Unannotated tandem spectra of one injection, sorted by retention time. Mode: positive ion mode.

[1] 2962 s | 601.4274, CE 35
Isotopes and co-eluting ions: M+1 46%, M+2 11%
S, over 25% at m/z 509.411 583.294.
M, 5 to 25% at m/z 221.179 301.309 393.394 415.220 491.428 565.350.
W, up to 5% at m/z 209.167 287.312 367.385 375.459 391.284 508.256.

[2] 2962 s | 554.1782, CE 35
S, over 25% at m/z 497.527 535.415 536.492.
M, 5 to 25% at m/z 184.172 283.237 335.406 398.345 400.471 413.450 431.508 432.381 461.530 473.512 498.275.

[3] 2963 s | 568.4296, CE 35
S, over 25% at m/z 338.269 476.344.
M, 5 to 25% at m/z 197.169 370.949 430.397 550.500.
W, up to 5% at m/z 185.205 209.226 225.258 263.191 323.284 458.328 475.668.

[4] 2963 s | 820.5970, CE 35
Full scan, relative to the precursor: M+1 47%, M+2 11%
S, over 25% at m/z 641.385 803.274.
M, 5 to 25% at m/z 265.290 301.012 353.243 361.401 495.227 581.371 609.127 623.515 635.151 785.319 801.838.
W, up to 5% at m/z 774.178.

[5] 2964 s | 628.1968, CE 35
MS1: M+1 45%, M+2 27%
S, over 25% at m/z 223.067 355.071 370.965 444.895 592.674.
M, 5 to 25% at m/z 207.061 388.699 610.149.
W, up to 5% at m/z 191.127 240.811 592.013 608.633 609.333.

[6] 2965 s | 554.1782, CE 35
S, over 25% at m/z 535.378 536.540.
M, 5 to 25% at m/z 347.321 360.286 401.447 429.455 430.443 431.492 453.458 461.493 496.838 497.681 498.483 539.771.

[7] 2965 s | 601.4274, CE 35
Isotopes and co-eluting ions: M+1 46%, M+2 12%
S, over 25% at m/z 509.353 583.349.
M, 5 to 25% at m/z 221.116 301.316 393.388 415.240 416.348 491.417 565.433.
W, up to 5% at m/z 203.233 209.108 287.266 435.269 507.693.

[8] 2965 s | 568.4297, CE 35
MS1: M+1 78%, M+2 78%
S, over 25% at m/z 338.167 476.265.
M, 5 to 25% at m/z 371.115 430.378 550.288.
W, up to 5% at m/z 171.203 185.181 197.149 209.204 223.251 283.272 323.122 429.402 458.313.

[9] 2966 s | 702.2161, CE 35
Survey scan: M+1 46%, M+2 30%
S, over 25% at m/z 355.072 371.053 429.031 444.949 666.165 666.856.
M, 5 to 25% at m/z 207.156 223.117 267.155 281.043 297.074 341.128 518.730 684.118.

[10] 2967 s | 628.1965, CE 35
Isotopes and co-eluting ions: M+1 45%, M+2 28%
S, over 25% at m/z 223.162 355.121 370.990 444.914 592.591.
M, 5 to 25% at m/z 191.097 207.183 608.989 610.073.
W, up to 5% at m/z 225.043 267.127 296.946.

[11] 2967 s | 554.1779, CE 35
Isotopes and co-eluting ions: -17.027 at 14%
S, over 25% at m/z 535.508 536.510.
M, 5 to 25% at m/z 265.325 279.339 360.326 371.213 399.409 400.386 413.353 415.445 431.326 460.945 497.546 509.076.

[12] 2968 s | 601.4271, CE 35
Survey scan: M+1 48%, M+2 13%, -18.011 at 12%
S, over 25% at m/z 221.235 509.404 583.423.
M, 5 to 25% at m/z 209.246 301.350 375.375 393.437 415.269 491.524 565.407 582.744.
W, up to 5% at m/z 287.321 367.355 416.251.

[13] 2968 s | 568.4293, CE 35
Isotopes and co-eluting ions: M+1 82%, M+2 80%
S, over 25% at m/z 338.190 476.322.
M, 5 to 25% at m/z 197.132 370.991 429.320 430.399 458.284 550.536.
W, up to 5% at m/z 185.133 209.213 223.236 225.241 283.249 415.338.

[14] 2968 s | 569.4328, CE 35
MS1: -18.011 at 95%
S, over 25% at m/z 338.314 339.262 476.402 477.296.
M, 5 to 25% at m/z 210.260 372.040 431.355 551.389.
W, up to 5% at m/z 211.224 223.257 277.233 337.151 429.721 459.334.

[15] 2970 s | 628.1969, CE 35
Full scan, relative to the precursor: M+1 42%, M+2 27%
S, over 25% at m/z 223.054 370.942 444.878 592.620.
M, 5 to 25% at m/z 207.134 355.053 609.306 610.306.
W, up to 5% at m/z 191.089 296.972 388.702 428.973 591.757.

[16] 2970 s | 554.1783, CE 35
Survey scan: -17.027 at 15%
S, over 25% at m/z 535.382 536.481.
M, 5 to 25% at m/z 322.326 361.425 371.268 414.339 430.394 431.465 453.294 469.402 470.566 496.432 497.405 498.318.

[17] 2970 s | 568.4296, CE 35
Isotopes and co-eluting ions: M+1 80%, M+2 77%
S, over 25% at m/z 338.229 476.217.
M, 5 to 25% at m/z 371.147 429.338 430.302 458.197 549.834 550.484.
W, up to 5% at m/z 185.230 187.187 209.174 323.339.

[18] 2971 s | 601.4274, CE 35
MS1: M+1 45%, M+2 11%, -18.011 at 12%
S, over 25% at m/z 509.319 583.396.
M, 5 to 25% at m/z 221.142 287.286 301.303 393.384 415.248 491.411 565.428.
W, up to 5% at m/z 203.189 416.239 421.491 527.447 545.367.

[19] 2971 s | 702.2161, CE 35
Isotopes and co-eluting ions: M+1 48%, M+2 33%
S, over 25% at m/z 355.127 371.014 429.107 444.989 666.768.
M, 5 to 25% at m/z 223.079 267.001 281.074 297.138 340.976 666.108 683.399 684.294 685.148.

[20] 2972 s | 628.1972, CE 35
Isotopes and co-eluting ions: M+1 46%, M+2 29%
S, over 25% at m/z 223.099 355.102 370.969 444.941 592.650.
M, 5 to 25% at m/z 191.103 207.192 609.530.
W, up to 5% at m/z 297.030 608.642 610.337.

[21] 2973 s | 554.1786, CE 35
S, over 25% at m/z 370.867 535.442 536.437.
M, 5 to 25% at m/z 209.207 282.233 345.811 347.406 360.439 399.483 413.161 430.374 431.497 461.468 497.402.

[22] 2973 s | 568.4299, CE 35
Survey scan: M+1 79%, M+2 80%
S, over 25% at m/z 338.180 476.255.
M, 5 to 25% at m/z 197.176 323.241 370.908 429.495 430.434 550.307.
W, up to 5% at m/z 187.173 209.264 239.282 458.339.

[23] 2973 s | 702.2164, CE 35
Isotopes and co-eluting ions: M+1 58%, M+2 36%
S, over 25% at m/z 355.072 370.944 428.978 444.970 666.501.
M, 5 to 25% at m/z 223.136 267.071 281.205 296.965 341.077 518.861 683.209 684.182 685.265.

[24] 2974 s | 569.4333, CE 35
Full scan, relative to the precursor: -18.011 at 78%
S, over 25% at m/z 338.259 339.266 476.416 477.384.
M, 5 to 25% at m/z 197.179 323.226 372.133 429.419 430.401 431.344 551.370.
W, up to 5% at m/z 187.210 240.282 459.461.

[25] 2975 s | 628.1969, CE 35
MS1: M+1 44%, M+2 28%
S, over 25% at m/z 223.116 355.091 370.985 444.938 592.670.
M, 5 to 25% at m/z 207.056 388.669 609.165 610.293.
W, up to 5% at m/z 191.106 267.095 281.127 297.019 591.789.

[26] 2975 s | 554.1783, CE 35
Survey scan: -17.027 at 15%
S, over 25% at m/z 535.364 536.485.
M, 5 to 25% at m/z 319.355 399.354 413.423 414.861 416.980 431.445 443.266 453.451 459.440 461.468 490.966 497.450.

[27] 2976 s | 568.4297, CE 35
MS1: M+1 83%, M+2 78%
S, over 25% at m/z 338.219 476.279.
M, 5 to 25% at m/z 197.187 371.103 429.299 430.302 550.249.
W, up to 5% at m/z 171.198 175.170 185.162 223.169 225.250 323.317 458.393.

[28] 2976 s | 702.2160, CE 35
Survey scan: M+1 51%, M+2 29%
S, over 25% at m/z 355.175 371.134 429.123 444.844 666.511.
M, 5 to 25% at m/z 223.166 267.005 281.062 297.040 341.127 518.871 683.530 684.283 685.064.

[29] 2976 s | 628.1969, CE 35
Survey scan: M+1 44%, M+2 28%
S, over 25% at m/z 223.120 355.274 370.907 371.989 446.095 593.599 611.029.
M, 5 to 25% at m/z 207.228 224.104 356.084 444.882 565.367 583.275 609.976.

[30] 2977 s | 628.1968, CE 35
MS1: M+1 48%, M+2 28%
S, over 25% at m/z 223.059 355.081 370.990 444.990 592.720.
M, 5 to 25% at m/z 191.141 207.069 591.962 610.106.
W, up to 5% at m/z 240.293 297.071 608.606 609.304.

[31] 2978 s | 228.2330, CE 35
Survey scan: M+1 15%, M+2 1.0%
S, over 25% at m/z 88.032 102.073 116.058.
M, 5 to 25% at m/z 71.043 74.067 83.055 100.056 130.078 172.206.
W, up to 5% at m/z 69.097 85.114 95.080 193.226 210.257.

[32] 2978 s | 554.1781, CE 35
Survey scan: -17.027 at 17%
S, over 25% at m/z 535.608 536.504.
M, 5 to 25% at m/z 210.159 237.176 347.325 371.057 399.720 413.231 414.298 431.456 442.424 491.404 497.490 498.488.

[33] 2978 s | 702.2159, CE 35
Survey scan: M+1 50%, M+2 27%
S, over 25% at m/z 355.180 371.041 429.068 444.962 666.190 666.852.
M, 5 to 25% at m/z 223.118 267.107 281.110 296.929 341.094 665.409 683.335 684.136.

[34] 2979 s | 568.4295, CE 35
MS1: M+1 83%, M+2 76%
S, over 25% at m/z 338.270 476.271.
M, 5 to 25% at m/z 197.156 337.661 371.026 429.513 430.371 458.472 550.271.
W, up to 5% at m/z 171.157 185.205 209.254 211.232 323.237.

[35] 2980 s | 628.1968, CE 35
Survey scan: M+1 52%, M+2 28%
S, over 25% at m/z 223.148 355.080 371.041 444.947 592.658.
M, 5 to 25% at m/z 207.046 609.312 610.207.
W, up to 5% at m/z 191.061 240.885 281.227 296.975 388.680 591.699.

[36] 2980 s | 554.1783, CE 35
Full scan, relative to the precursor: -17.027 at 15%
S, over 25% at m/z 370.834 431.417 535.350 536.479.
M, 5 to 25% at m/z 345.313 347.421 361.345 371.454 413.405 414.488 417.337 445.335 497.531 498.538.

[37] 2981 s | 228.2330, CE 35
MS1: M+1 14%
S, over 25% at m/z 102.099 116.084.
M, 5 to 25% at m/z 71.104 74.081 85.021 95.108 100.123 158.160 175.215 186.213 210.111.
W, up to 5% at m/z 81.081 86.100 135.054.

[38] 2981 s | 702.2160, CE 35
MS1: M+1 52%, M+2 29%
S, over 25% at m/z 355.091 371.100 429.044 444.866 666.487.
M, 5 to 25% at m/z 222.945 267.138 281.110 296.953 341.163 518.854 683.559 684.209 685.257.

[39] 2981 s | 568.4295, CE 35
S, over 25% at m/z 338.206 476.259.
M, 5 to 25% at m/z 197.227 370.918 429.338 430.354 458.321 550.267.
W, up to 5% at m/z 185.192 187.237 223.274 225.257 235.178 239.270.

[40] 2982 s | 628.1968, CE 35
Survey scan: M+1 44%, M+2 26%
S, over 25% at m/z 223.074 355.102 370.929 444.905 592.691.
M, 5 to 25% at m/z 207.085 591.922 609.195 610.242.
W, up to 5% at m/z 191.111 297.063 388.731.

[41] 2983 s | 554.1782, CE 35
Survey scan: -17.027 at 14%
S, over 25% at m/z 497.393 535.410 536.448.
M, 5 to 25% at m/z 348.170 360.417 371.030 403.394 417.119 432.482 461.417 462.431 479.418 498.387 509.334.

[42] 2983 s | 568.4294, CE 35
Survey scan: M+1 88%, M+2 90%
S, over 25% at m/z 338.245 476.216.
M, 5 to 25% at m/z 371.124 429.396 430.331 550.542.
W, up to 5% at m/z 169.086 187.190 209.215 211.246 223.169 239.300 323.208 458.299.

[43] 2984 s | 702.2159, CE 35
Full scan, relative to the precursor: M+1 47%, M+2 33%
S, over 25% at m/z 355.069 371.107 429.093 444.902 666.176 666.872.
M, 5 to 25% at m/z 223.138 267.112 281.165 296.929 341.109 518.934 683.473 684.331.

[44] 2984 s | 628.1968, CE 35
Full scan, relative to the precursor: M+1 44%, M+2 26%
S, over 25% at m/z 223.102 224.116 355.048 356.106 370.954 371.904 446.055 593.549 610.275 611.347.
M, 5 to 25% at m/z 207.058 208.150 444.995 583.285.

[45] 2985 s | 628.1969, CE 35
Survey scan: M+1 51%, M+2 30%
S, over 25% at m/z 223.075 355.090 370.962 445.091 592.696.
M, 5 to 25% at m/z 191.102 207.076 591.965 609.397 610.369.
W, up to 5% at m/z 267.176 297.176 444.406.

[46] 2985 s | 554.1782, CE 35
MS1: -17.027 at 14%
S, over 25% at m/z 535.337 536.475.
M, 5 to 25% at m/z 240.273 346.357 361.254 371.013 413.677 430.405 431.343 461.448 462.420 479.471 497.185 498.416.

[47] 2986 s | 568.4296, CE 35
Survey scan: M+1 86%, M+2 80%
S, over 25% at m/z 338.143 476.416.
M, 5 to 25% at m/z 197.168 211.166 371.108 429.481 430.354 475.764 550.308.
W, up to 5% at m/z 185.155 195.061 239.203 323.225 458.276.

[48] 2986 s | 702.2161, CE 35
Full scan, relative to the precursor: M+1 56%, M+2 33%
S, over 25% at m/z 355.080 370.924 429.035 445.091 666.688.
M, 5 to 25% at m/z 207.093 223.079 267.179 281.108 297.028 341.094 444.485 683.467 685.204.

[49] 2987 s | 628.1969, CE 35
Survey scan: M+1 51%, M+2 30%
S, over 25% at m/z 223.087 355.217 356.129 370.921 371.968 445.977 593.674 610.316 611.271.
M, 5 to 25% at m/z 207.050 208.142 224.077 445.020 565.159.

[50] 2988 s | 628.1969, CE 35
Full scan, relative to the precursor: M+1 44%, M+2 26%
S, over 25% at m/z 223.074 355.111 370.954 444.973 592.689.
M, 5 to 25% at m/z 191.033 207.099 609.131 610.207.
W, up to 5% at m/z 281.136 296.960 388.686 591.927.

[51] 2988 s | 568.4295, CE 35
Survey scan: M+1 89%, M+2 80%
S, over 25% at m/z 338.104 476.236.
M, 5 to 25% at m/z 197.243 209.236 371.026 429.373 430.444 550.345.
W, up to 5% at m/z 185.188 239.229 323.208 415.368 458.257.

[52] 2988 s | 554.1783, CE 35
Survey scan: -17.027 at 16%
S, over 25% at m/z 535.425 536.494.
M, 5 to 25% at m/z 370.883 399.436 413.347 431.424 453.451 454.479 461.409 462.452 469.210 479.373 480.485 497.351.

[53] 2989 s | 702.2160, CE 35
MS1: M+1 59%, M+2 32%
S, over 25% at m/z 355.088 370.955 429.003 445.064 666.092 666.701.
M, 5 to 25% at m/z 223.213 267.092 281.150 296.853 341.100 444.397 683.513 685.106.

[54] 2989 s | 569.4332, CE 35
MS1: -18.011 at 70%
S, over 25% at m/z 338.199 339.257 476.325 477.282.
M, 5 to 25% at m/z 211.259 371.920 429.524 430.413 431.433 459.343 550.436 551.335.
W, up to 5% at m/z 197.252 224.282.

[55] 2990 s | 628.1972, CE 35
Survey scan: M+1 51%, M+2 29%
S, over 25% at m/z 223.116 355.125 370.947 445.009 592.582.
M, 5 to 25% at m/z 191.075 207.136 609.220 610.168.
W, up to 5% at m/z 267.065 281.136 388.805 444.401.

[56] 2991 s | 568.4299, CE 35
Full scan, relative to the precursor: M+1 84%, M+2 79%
S, over 25% at m/z 338.182 476.286.
M, 5 to 25% at m/z 209.199 429.517 430.355 550.344.
W, up to 5% at m/z 185.122 187.110 237.169 239.284 261.264 323.324 371.113 458.266.

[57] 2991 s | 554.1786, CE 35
S, over 25% at m/z 461.358 535.386 536.529.
M, 5 to 25% at m/z 294.361 371.092 412.457 413.386 431.223 443.376 444.452 459.493 491.273 497.443 511.214.

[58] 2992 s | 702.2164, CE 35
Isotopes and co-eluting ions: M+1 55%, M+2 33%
S, over 25% at m/z 355.004 370.994 428.992 445.010 666.637.
M, 5 to 25% at m/z 223.121 267.120 281.217 297.083 341.177 518.881 665.658 683.500 685.364.

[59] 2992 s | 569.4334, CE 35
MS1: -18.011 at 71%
S, over 25% at m/z 338.183 339.272 476.254 477.354.
M, 5 to 25% at m/z 209.211 430.266 431.370 459.428 550.599 551.407.
W, up to 5% at m/z 185.203 197.165 198.247 372.085.

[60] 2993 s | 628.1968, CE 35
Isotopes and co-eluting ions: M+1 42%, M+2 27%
S, over 25% at m/z 223.069 370.962 444.955 592.716.
M, 5 to 25% at m/z 207.081 297.076 355.038 388.787 591.872 610.110.
W, up to 5% at m/z 191.146 267.136 608.470 609.204.

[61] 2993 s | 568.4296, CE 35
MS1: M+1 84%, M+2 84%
S, over 25% at m/z 338.198 476.266.
M, 5 to 25% at m/z 371.128 429.401 430.267 458.269 550.397.
W, up to 5% at m/z 183.215 185.129 209.204 211.170 323.300.

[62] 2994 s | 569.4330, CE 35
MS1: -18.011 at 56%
S, over 25% at m/z 338.213 339.294 476.236 477.275.
M, 5 to 25% at m/z 324.283 372.023 429.418 430.362 431.321 551.326.
W, up to 5% at m/z 198.161 209.188 323.310 459.311.

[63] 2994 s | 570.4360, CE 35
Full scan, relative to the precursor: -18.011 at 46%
S, over 25% at m/z 339.322 477.344 478.222.
M, 5 to 25% at m/z 198.206 239.240 340.242 373.079 419.000 430.383 431.374 432.385 476.525 552.548 553.340.

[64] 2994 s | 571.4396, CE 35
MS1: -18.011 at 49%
S, over 25% at m/z 339.370 340.281 478.298 479.275 553.494.
M, 5 to 25% at m/z 199.255 224.249 338.322 341.279 430.414 432.435 433.265 477.306 554.423.

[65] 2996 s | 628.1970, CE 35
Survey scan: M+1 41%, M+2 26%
S, over 25% at m/z 223.131 355.113 370.972 444.936 592.633.
M, 5 to 25% at m/z 191.070 207.186 388.670 609.386 610.201.
W, up to 5% at m/z 296.969 591.858 608.553.

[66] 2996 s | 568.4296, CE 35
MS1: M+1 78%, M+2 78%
S, over 25% at m/z 338.250 476.306.
M, 5 to 25% at m/z 429.364 430.312 550.366.
W, up to 5% at m/z 183.181 185.221 187.194 197.135 221.200 223.195 265.290 371.124 458.471.

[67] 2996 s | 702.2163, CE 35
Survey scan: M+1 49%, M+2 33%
S, over 25% at m/z 355.013 371.054 429.037 444.906 666.598.
M, 5 to 25% at m/z 223.047 267.138 281.140 297.012 341.129 665.971 683.435 684.326 685.280.

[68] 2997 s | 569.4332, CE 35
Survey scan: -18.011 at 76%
S, over 25% at m/z 339.316 340.252 477.471 478.338 479.348 553.354.
M, 5 to 25% at m/z 338.312 341.271 431.335 432.354 433.403 461.318 552.300 554.312.

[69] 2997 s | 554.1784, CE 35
S, over 25% at m/z 461.409 535.386 536.431.
M, 5 to 25% at m/z 263.157 377.196 415.393 431.400 432.314 443.365 462.334 479.350 497.401 498.478 509.193.

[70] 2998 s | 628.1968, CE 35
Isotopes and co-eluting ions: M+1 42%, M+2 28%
S, over 25% at m/z 223.046 355.026 370.973 444.934 592.582.
M, 5 to 25% at m/z 191.128 207.153 609.480.
W, up to 5% at m/z 240.868 296.925 388.706 429.134 535.286 610.353.

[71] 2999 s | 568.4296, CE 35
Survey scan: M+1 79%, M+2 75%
S, over 25% at m/z 338.170 476.405.
M, 5 to 25% at m/z 197.194 370.955 429.312 430.444 475.778 550.494.
W, up to 5% at m/z 185.174 211.215 237.211 323.336 458.561.

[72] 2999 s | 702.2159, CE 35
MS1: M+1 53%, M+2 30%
S, over 25% at m/z 355.158 370.949 429.091 444.951 666.708.
M, 5 to 25% at m/z 223.018 267.134 281.166 341.039 518.924 665.991 683.752 684.661 685.336.

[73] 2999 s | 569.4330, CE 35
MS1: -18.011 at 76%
S, over 25% at m/z 339.366 340.304 477.332 478.379 479.281.
M, 5 to 25% at m/z 198.187 338.364 341.294 431.374 432.421 433.438 552.788 553.443 554.218.

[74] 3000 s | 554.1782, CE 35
S, over 25% at m/z 461.419 535.383 536.443.
M, 5 to 25% at m/z 351.310 400.324 412.460 413.487 431.475 441.380 443.394 462.281 480.420 496.306 497.443.

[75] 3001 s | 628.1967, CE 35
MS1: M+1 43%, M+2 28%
S, over 25% at m/z 223.195 355.083 370.919 444.958 592.744.
M, 5 to 25% at m/z 191.048 207.075 592.114 608.681 610.099.
W, up to 5% at m/z 240.773 266.989 296.989 609.369.

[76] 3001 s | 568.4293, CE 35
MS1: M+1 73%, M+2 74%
S, over 25% at m/z 338.240 476.223.
M, 5 to 25% at m/z 429.407 430.322 550.522.
W, up to 5% at m/z 185.148 221.194 323.357 370.942 549.895.

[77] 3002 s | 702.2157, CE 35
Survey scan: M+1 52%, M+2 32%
S, over 25% at m/z 281.105 341.177 355.106 370.961 429.061 444.950 666.597.
M, 5 to 25% at m/z 223.138 267.081 297.094 518.927 683.387 684.445 685.266.

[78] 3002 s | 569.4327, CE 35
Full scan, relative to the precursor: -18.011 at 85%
S, over 25% at m/z 339.289 340.310 341.216 477.332 478.341 479.395 553.385.
M, 5 to 25% at m/z 197.120 210.248 338.325 431.372 432.302 433.473 552.696.

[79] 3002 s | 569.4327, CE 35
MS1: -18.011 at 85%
S, over 25% at m/z 338.164 339.185 476.419 477.277.
M, 5 to 25% at m/z 197.191 209.199 429.388 430.417 431.324 459.426 551.452.
W, up to 5% at m/z 323.402 372.094 550.688.

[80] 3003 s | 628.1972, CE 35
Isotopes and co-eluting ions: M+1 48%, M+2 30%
S, over 25% at m/z 223.092 371.056 444.890 592.607.
M, 5 to 25% at m/z 191.048 207.135 355.114 609.256 610.263.
W, up to 5% at m/z 240.835 296.969 535.004.

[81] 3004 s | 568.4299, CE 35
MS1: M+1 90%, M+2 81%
S, over 25% at m/z 338.227 476.208.
M, 5 to 25% at m/z 197.214 370.977 429.287 430.317 550.250.
W, up to 5% at m/z 185.233 209.266 225.265 323.246 337.112 458.409.

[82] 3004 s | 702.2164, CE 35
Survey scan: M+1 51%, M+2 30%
S, over 25% at m/z 371.055 428.967 444.898 666.713.
M, 5 to 25% at m/z 223.091 267.116 281.133 297.030 341.141 355.048 665.832 683.270 684.260 685.328.

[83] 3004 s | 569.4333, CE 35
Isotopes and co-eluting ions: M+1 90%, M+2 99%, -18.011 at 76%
S, over 25% at m/z 338.224 339.251 476.240 477.347.
M, 5 to 25% at m/z 187.242 197.222 372.049 430.354 431.409 550.715 551.383.
W, up to 5% at m/z 185.163 210.269 337.327.

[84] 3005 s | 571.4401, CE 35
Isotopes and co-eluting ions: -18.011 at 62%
S, over 25% at m/z 339.325 340.291 477.495 478.362 479.289 553.445.
M, 5 to 25% at m/z 187.210 199.218 338.232 341.365 432.438 433.339 476.715 552.452.

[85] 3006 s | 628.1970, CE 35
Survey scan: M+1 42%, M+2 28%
S, over 25% at m/z 223.160 370.973 444.976 592.757.
M, 5 to 25% at m/z 207.037 355.182 592.040 610.137.
W, up to 5% at m/z 191.089 240.791 388.660 428.929 444.372 609.378.

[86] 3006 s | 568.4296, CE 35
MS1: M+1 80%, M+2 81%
S, over 25% at m/z 338.352 476.316.
M, 5 to 25% at m/z 197.157 209.178 337.708 371.135 429.409 430.329 550.462.
W, up to 5% at m/z 175.151 185.220 221.028 225.251 323.362.

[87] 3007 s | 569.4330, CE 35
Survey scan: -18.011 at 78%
S, over 25% at m/z 339.324 340.276 477.489 478.305 479.396 553.378.
M, 5 to 25% at m/z 188.174 198.208 212.224 341.261 432.427 433.287 552.567 554.298.

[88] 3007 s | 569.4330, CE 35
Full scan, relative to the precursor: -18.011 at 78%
S, over 25% at m/z 339.252 340.220 477.297 478.260.
M, 5 to 25% at m/z 198.232 430.428 431.403 432.294 476.437 552.280 553.208.
W, up to 5% at m/z 238.229 459.376 460.418.

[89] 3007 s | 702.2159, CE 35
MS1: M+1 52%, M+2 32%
S, over 25% at m/z 355.130 371.023 428.951 444.993 666.611.
M, 5 to 25% at m/z 223.191 267.042 281.116 297.061 341.012 518.912 683.097 684.020 685.201.

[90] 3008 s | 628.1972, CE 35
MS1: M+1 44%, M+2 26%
S, over 25% at m/z 223.149 355.054 371.007 444.909 592.630.
M, 5 to 25% at m/z 191.114 207.100 609.385 610.195.
W, up to 5% at m/z 281.143 296.954 608.559.

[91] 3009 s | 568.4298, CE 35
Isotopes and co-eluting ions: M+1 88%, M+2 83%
S, over 25% at m/z 338.206 476.382.
M, 5 to 25% at m/z 429.516 430.446 458.261 475.749 550.449.
W, up to 5% at m/z 185.207 199.137 211.193 239.250 371.048 415.385 535.446.

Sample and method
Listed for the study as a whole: Physcomitrium patens, blank sample
Instrument: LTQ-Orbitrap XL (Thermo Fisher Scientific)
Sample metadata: organism: Physcomitrium patens; tissue: gametophore; strain: Gransden; treatment: 18O treatment
Project: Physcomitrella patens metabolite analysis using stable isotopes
